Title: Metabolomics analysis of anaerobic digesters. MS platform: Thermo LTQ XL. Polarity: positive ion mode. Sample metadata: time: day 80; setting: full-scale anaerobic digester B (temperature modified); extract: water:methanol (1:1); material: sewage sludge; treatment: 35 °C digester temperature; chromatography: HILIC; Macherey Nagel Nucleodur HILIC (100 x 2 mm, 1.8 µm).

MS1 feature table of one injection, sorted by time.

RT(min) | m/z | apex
2.35 | 300.201 | 1.0e5
2.38 | 83.060 | 3.2e4
2.38 | 82.052 | 8.8e3
2.39 | 88.075 | 1.0e5
2.41 | 136.061 | 1.6e5
2.41 | 144.982 | 8.5e4
2.42 | 133.027 | 8.8e3
2.45 | 64.015 | 2.2e5
2.45 | 252.115 | 1.4e4
2.47 | 214.016 | 1.3e4
2.48 | 269.100 | 1.5e4
2.48 | 137.043 | 1.3e4
2.48 | 128.070 | 1.2e4
2.50 | 145.097 | 3.5e4
2.50 | 253.106 | 1.6e4
2.50 | 270.107 | 8.4e3
2.54 | 268.097 | 2.0e4
2.56 | 136.062 | 3.3e5
2.56 | 118.086 | 1.1e4
2.56 | 496.420 | 8.3e3
2.59 | 136.061 | 3.3e5
2.59 | 59.060 | 2.5e5
2.59 | 287.116 | 5.0e4
2.59 | 268.109 | 2.0e4
2.59 | 252.114 | 1.7e4
2.59 | 233.150 | 8.7e3
2.61 | 60.044 | 2.7e5
2.61 | 302.305 | 1.9e4
2.62 | 118.086 | 8.8e3
2.64 | 269.101 | 2.0e4
2.64 | 553.210 | 8.0e3
2.65 | 148.096 | 1.8e4
2.65 | 137.040 | 8.0e3
2.67 | 136.061 | 3.5e5
2.67 | 64.015 | 3.3e5
2.67 | 137.043 | 2.0e4
2.67 | 96.921 | 1.4e4
2.67 | 105.042 | 8.3e3
2.68 | 165.109 | 8.1e3
2.70 | 60.044 | 2.8e5
2.70 | 88.075 | 2.0e5
2.71 | 59.060 | 2.6e5
2.71 | 300.289 | 9.2e3
2.73 | 269.107 | 1.1e5
2.76 | 144.982 | 1.7e5
2.77 | 268.099 | 2.3e4
2.77 | 182.948 | 8.4e3
2.79 | 224.114 | 8.8e3
2.81 | 64.015 | 3.0e5
2.81 | 88.075 | 2.1e5
2.81 | 274.268 | 1.0e4
2.81 | 415.324 | 8.8e3
2.81 | 137.065 | 8.4e3
2.82 | 138.042 | 1.9e4
2.85 | 60.044 | 2.5e5
2.85 | 144.982 | 1.8e5
2.85 | 112.896 | 1.2e4
2.87 | 162.946 | 1.1e4
2.88 | 291.272 | 1.3e4
2.88 | 408.368 | 8.2e3
2.90 | 272.100 | 1.2e4
2.90 | 358.368 | 9.2e3
2.93 | 123.092 | 1.4e4
2.96 | 146.980 | 6.1e4
2.96 | 268.110 | 2.2e4
2.96 | 268.098 | 2.1e4
2.96 | 79.990 | 9.5e3
2.97 | 88.075 | 2.2e5
2.97 | 175.001 | 1.5e4
2.97 | 157.993 | 1.1e4
2.99 | 60.044 | 3.0e5
2.99 | 81.988 | 2.8e4
3.00 | 59.060 | 2.8e5
3.00 | 139.050 | 1.3e4
3.02 | 101.071 | 4.8e4
3.04 | 65.019 | 1.2e4
3.07 | 290.269 | 6.2e4
3.10 | 60.044 | 3.2e5
3.10 | 59.060 | 2.3e5
3.13 | 287.117 | 6.4e4
3.13 | 114.091 | 1.2e4
3.13 | 140.081 | 8.0e3
3.14 | 274.267 | 1.0e4
3.14 | 311.146 | 1.0e4
3.16 | 137.043 | 3.0e4
3.16 | 154.086 | 1.1e4
3.16 | 286.106 | 8.7e3
3.17 | 60.044 | 2.9e5
3.17 | 151.096 | 1.5e4
3.17 | 274.279 | 1.0e4
3.19 | 356.041 | 1.1e4
3.20 | 105.042 | 1.2e4
3.22 | 60.044 | 3.1e5
3.22 | 388.147 | 8.4e3
3.23 | 136.062 | 4.5e5
3.23 | 253.093 | 7.4e4
3.23 | 327.201 | 1.3e4
3.23 | 118.086 | 1.3e4
3.27 | 80.948 | 1.1e4
3.27 | 112.895 | 9.5e3
3.28 | 286.107 | 1.3e4
3.28 | 286.120 | 1.1e4
3.28 | 268.099 | 8.6e3
3.28 | 356.352 | 8.3e3
3.30 | 81.988 | 2.5e4
3.31 | 59.060 | 2.5e5
3.31 | 291.049 | 2.5e4
3.31 | 179.972 | 9.4e3
3.31 | 709.073 | 8.4e3
3.31 | 187.144 | 8.0e3
3.33 | 96.922 | 1.1e4
3.36 | 124.087 | 1.1e4
3.41 | 345.231 | 1.4e4
3.42 | 60.044 | 3.2e5
3.42 | 163.017 | 1.3e4
3.42 | 137.051 | 9.0e3
3.44 | 123.091 | 2.0e4
3.44 | 118.086 | 8.8e3
3.44 | 165.113 | 8.2e3
3.47 | 81.988 | 2.8e4
3.47 | 399.260 | 9.5e3
3.48 | 344.228 | 8.2e4
3.48 | 359.069 | 9.1e3
3.50 | 59.060 | 2.6e5
3.50 | 287.117 | 6.2e4
3.50 | 365.157 | 1.0e4
3.51 | 199.038 | 8.7e3
3.56 | 225.054 | 5.0e4
3.56 | 111.066 | 2.9e4
3.56 | 181.027 | 1.3e4
3.56 | 259.107 | 9.2e3
3.56 | 286.121 | 8.1e3
3.58 | 377.145 | 2.7e4
3.59 | 64.015 | 4.2e5
3.59 | 263.010 | 1.1e4
3.59 | 81.044 | 9.1e3
3.62 | 79.989 | 4.4e5
3.64 | 88.075 | 2.4e5
3.64 | 165.113 | 8.8e3
3.65 | 59.060 | 2.3e5
3.65 | 242.080 | 2.8e4
3.67 | 164.037 | 1.7e4
3.68 | 105.042 | 1.2e4
3.68 | 397.294 | 9.1e3
3.68 | 143.081 | 9.1e3
3.70 | 300.289 | 8.0e3
3.76 | 60.044 | 3.7e5
3.76 | 269.088 | 3.1e5
3.76 | 59.060 | 2.4e5
3.78 | 137.043 | 1.6e4
3.78 | 203.139 | 9.9e3
3.79 | 286.108 | 1.2e4
3.81 | 274.268 | 1.3e4
3.81 | 468.389 | 8.8e3
3.82 | 83.060 | 3.1e4
3.82 | 270.091 | 2.2e4
3.84 | 96.921 | 9.3e3
3.85 | 284.099 | 1.2e4
3.87 | 60.044 | 3.5e5
3.88 | 164.110 | 1.4e5
3.91 | 126.066 | 2.8e4
3.91 | 118.086 | 1.3e4
3.93 | 328.321 | 1.2e4
3.95 | 59.060 | 2.2e5
3.96 | 242.113 | 2.4e4
3.99 | 244.190 | 3.2e4
3.99 | 274.267 | 9.8e3
4.01 | 226.180 | 1.1e4
4.04 | 59.060 | 2.4e5
4.05 | 88.075 | 2.6e5
4.07 | 177.032 | 2.7e4
4.07 | 268.097 | 1.4e4
4.07 | 286.108 | 9.4e3
4.07 | 272.258 | 9.3e3
4.08 | 96.922 | 8.7e3
4.10 | 88.075 | 2.5e5
4.10 | 74.096 | 4.0e4
4.12 | 59.060 | 2.6e5
4.15 | 64.015 | 3.9e5
4.15 | 88.075 | 2.7e5
4.15 | 459.350 | 8.3e3
4.16 | 114.091 | 9.3e3
4.16 | 274.267 | 9.1e3
4.22 | 60.044 | 3.6e5
4.22 | 103.955 | 9.1e3
4.27 | 64.015 | 4.1e5
4.27 | 388.254 | 5.7e4
4.27 | 307.044 | 3.3e4
4.28 | 144.982 | 2.4e5
4.28 | 59.060 | 2.3e5
4.28 | 333.263 | 1.3e4
4.32 | 88.075 | 2.7e5
4.32 | 69.044 | 1.2e5
4.33 | 64.015 | 4.4e5
4.33 | 60.044 | 3.9e5
4.33 | 59.060 | 2.5e5
4.35 | 274.267 | 1.1e4
4.35 | 137.043 | 8.4e3
4.38 | 141.032 | 1.1e4
4.38 | 266.088 | 9.8e3
4.39 | 60.044 | 3.8e5
4.39 | 81.988 | 3.6e4
4.39 | 286.120 | 1.1e4
4.39 | 409.183 | 8.4e3
4.41 | 64.015 | 4.3e5
4.41 | 164.110 | 1.8e5
4.41 | 83.060 | 2.8e4
4.41 | 276.280 | 9.4e3
4.44 | 268.098 | 8.5e3
4.46 | 168.068 | 9.1e3
4.47 | 263.009 | 1.2e4
4.47 | 452.394 | 8.7e3
4.49 | 60.044 | 3.2e5
4.49 | 144.982 | 2.9e5
4.49 | 300.053 | 1.2e4
4.50 | 146.980 | 9.9e4
4.50 | 112.050 | 9.1e3
4.52 | 74.096 | 4.4e4
4.52 | 164.056 | 9.1e3
4.55 | 59.060 | 2.8e5
4.55 | 123.091 | 2.3e4
4.55 | 286.106 | 8.4e3
4.56 | 287.117 | 7.0e4
4.56 | 372.036 | 1.4e4
4.56 | 251.077 | 1.2e4
4.58 | 286.107 | 1.3e4
4.58 | 274.267 | 1.1e4
4.58 | 300.289 | 8.5e3
4.59 | 59.060 | 3.0e5
4.66 | 391.284 | 1.0e4
4.70 | 112.895 | 1.0e4
4.72 | 88.075 | 3.2e5
4.72 | 286.106 | 1.3e4
4.72 | 320.982 | 9.0e3
4.73 | 60.044 | 3.8e5
4.73 | 228.196 | 8.3e3
4.75 | 103.955 | 1.2e4
4.79 | 159.043 | 9.8e4
4.79 | 286.121 | 1.2e4
4.81 | 104.992 | 9.4e3
4.81 | 166.072 | 9.2e3
4.82 | 162.946 | 1.6e4
4.82 | 547.402 | 8.1e3
4.84 | 60.044 | 3.9e5
4.84 | 142.016 | 4.9e4
4.86 | 144.982 | 4.6e5
4.86 | 88.075 | 2.4e5
4.86 | 274.267 | 1.6e4
4.86 | 372.347 | 9.5e3
4.87 | 164.110 | 2.2e5
4.87 | 146.980 | 1.6e5
4.87 | 105.042 | 1.7e4
4.87 | 199.180 | 9.3e3
4.89 | 276.280 | 1.4e4
4.89 | 105.953 | 8.3e3
4.90 | 59.060 | 3.4e5
4.90 | 137.045 | 1.9e5
4.90 | 103.955 | 1.7e4
4.92 | 515.243 | 3.2e4
4.92 | 516.246 | 1.9e4
4.93 | 350.290 | 1.3e4
4.93 | 372.347 | 9.7e3
4.96 | 69.044 | 1.3e5
4.96 | 526.430 | 1.2e4
4.96 | 333.263 | 1.1e4
4.98 | 112.050 | 2.2e5
4.98 | 276.280 | 1.8e4
4.98 | 114.091 | 1.2e4
4.98 | 145.097 | 1.0e4
4.99 | 251.069 | 1.1e4
5.01 | 210.079 | 1.1e4
5.01 | 288.118 | 8.8e3
5.01 | 307.035 | 8.7e3
5.04 | 59.060 | 3.6e5
5.04 | 161.092 | 2.1e4
5.04 | 286.107 | 1.5e4
5.05 | 112.050 | 4.1e5
5.05 | 175.107 | 1.5e4
5.07 | 269.080 | 4.1e4
5.07 | 105.042 | 2.3e4
5.07 | 182.948 | 1.7e4
5.07 | 274.287 | 9.8e3
5.09 | 59.060 | 3.6e5
5.09 | 60.044 | 3.5e5
5.09 | 284.222 | 8.2e3
5.09 | 269.107 | 8.0e3
5.10 | 386.238 | 2.5e4
5.10 | 118.086 | 2.0e4
5.10 | 104.992 | 9.5e3
5.10 | 433.284 | 9.4e3
5.12 | 404.249 | 1.6e4
5.12 | 286.105 | 1.2e4
5.12 | 274.284 | 9.3e3
5.12 | 274.262 | 9.2e3
5.12 | 496.420 | 8.3e3
5.12 | 350.326 | 8.1e3
5.13 | 60.044 | 3.3e5
5.13 | 146.980 | 2.1e5
5.13 | 414.321 | 2.8e4
5.13 | 389.062 | 9.5e3
5.15 | 287.117 | 9.3e4
5.15 | 177.032 | 2.8e4
5.15 | 112.895 | 1.2e4
5.15 | 114.091 | 1.0e4
5.16 | 370.295 | 3.5e4
5.18 | 59.060 | 4.3e5
5.18 | 60.044 | 3.7e5
5.18 | 274.279 | 3.3e4
5.18 | 152.959 | 2.2e4
5.18 | 96.922 | 1.8e4
5.18 | 260.934 | 1.3e4
5.18 | 131.081 | 1.1e4
5.18 | 397.294 | 1.1e4
5.18 | 272.258 | 9.8e3
5.18 | 206.025 | 8.0e3
5.19 | 258.242 | 2.9e4
5.19 | 288.117 | 1.0e4
5.21 | 274.267 | 2.9e4
5.21 | 268.098 | 1.0e4
5.22 | 143.081 | 1.3e4
5.22 | 415.325 | 9.2e3
5.24 | 432.280 | 5.0e4
5.24 | 163.017 | 1.3e4
5.24 | 408.332 | 8.9e3
5.24 | 141.066 | 8.7e3
5.24 | 547.403 | 8.0e3
5.25 | 103.955 | 2.4e4
5.25 | 114.091 | 1.2e4
5.25 | 286.122 | 1.1e4
5.27 | 83.060 | 3.2e4
5.27 | 198.922 | 1.7e4
5.27 | 430.265 | 1.6e4
5.28 | 69.044 | 1.3e5
5.28 | 168.933 | 1.1e4
5.28 | 105.954 | 9.6e3
5.30 | 124.086 | 1.3e4
5.31 | 275.277 | 4.2e5
5.31 | 268.097 | 1.8e4
5.31 | 590.425 | 1.4e4
5.31 | 331.046 | 1.2e4
5.31 | 60.063 | 9.2e3
5.33 | 205.118 | 1.3e4
5.34 | 145.985 | 1.7e4
5.34 | 165.113 | 1.4e4
5.36 | 326.068 | 8.2e3
5.37 | 146.980 | 2.4e5
5.37 | 105.042 | 2.2e4
5.37 | 294.154 | 1.2e4
5.37 | 274.259 | 8.2e3
5.39 | 81.988 | 4.9e4
5.39 | 111.066 | 3.9e4
5.39 | 112.048 | 2.0e4
5.39 | 286.120 | 1.7e4
5.39 | 286.107 | 1.4e4
5.39 | 325.072 | 9.6e3
5.43 | 164.110 | 4.6e5
5.45 | 200.902 | 1.8e4
5.45 | 274.260 | 8.6e3
5.46 | 146.980 | 2.0e5
5.46 | 339.141 | 1.9e4
5.46 | 105.954 | 1.2e4
5.48 | 634.452 | 8.7e3
5.48 | 254.175 | 8.3e3
5.49 | 79.991 | 1.3e4
5.53 | 287.117 | 9.5e4
5.53 | 288.110 | 5.5e4
5.53 | 74.096 | 4.4e4
5.53 | 364.306 | 2.1e4
5.53 | 112.895 | 1.7e4
5.53 | 179.972 | 1.5e4
5.53 | 268.097 | 1.4e4
5.53 | 237.911 | 1.2e4
5.53 | 274.285 | 9.0e3
5.54 | 391.284 | 8.6e3
5.56 | 286.122 | 1.3e4
5.57 | 512.415 | 8.6e3
5.57 | 364.091 | 8.0e3
5.59 | 69.044 | 1.4e5
5.59 | 81.988 | 5.1e4
5.59 | 266.054 | 4.5e4
5.59 | 513.204 | 2.6e4
5.59 | 250.080 | 1.1e4
5.59 | 65.019 | 1.0e4
5.60 | 233.915 | 3.9e4
5.60 | 235.913 | 3.8e4
5.60 | 324.846 | 1.1e4
5.62 | 118.086 | 3.2e4
5.62 | 181.028 | 2.8e4
5.62 | 104.992 | 2.7e4
5.62 | 152.959 | 2.5e4
5.62 | 83.060 | 2.5e4
5.62 | 268.099 | 1.5e4
5.62 | 112.054 | 1.1e4
5.63 | 165.113 | 2.4e4
5.63 | 274.269 | 1.8e4
5.63 | 274.267 | 1.5e4
5.63 | 288.253 | 1.2e4
5.65 | 112.053 | 1.6e4
5.66 | 112.896 | 1.7e4
5.66 | 448.275 | 1.3e4
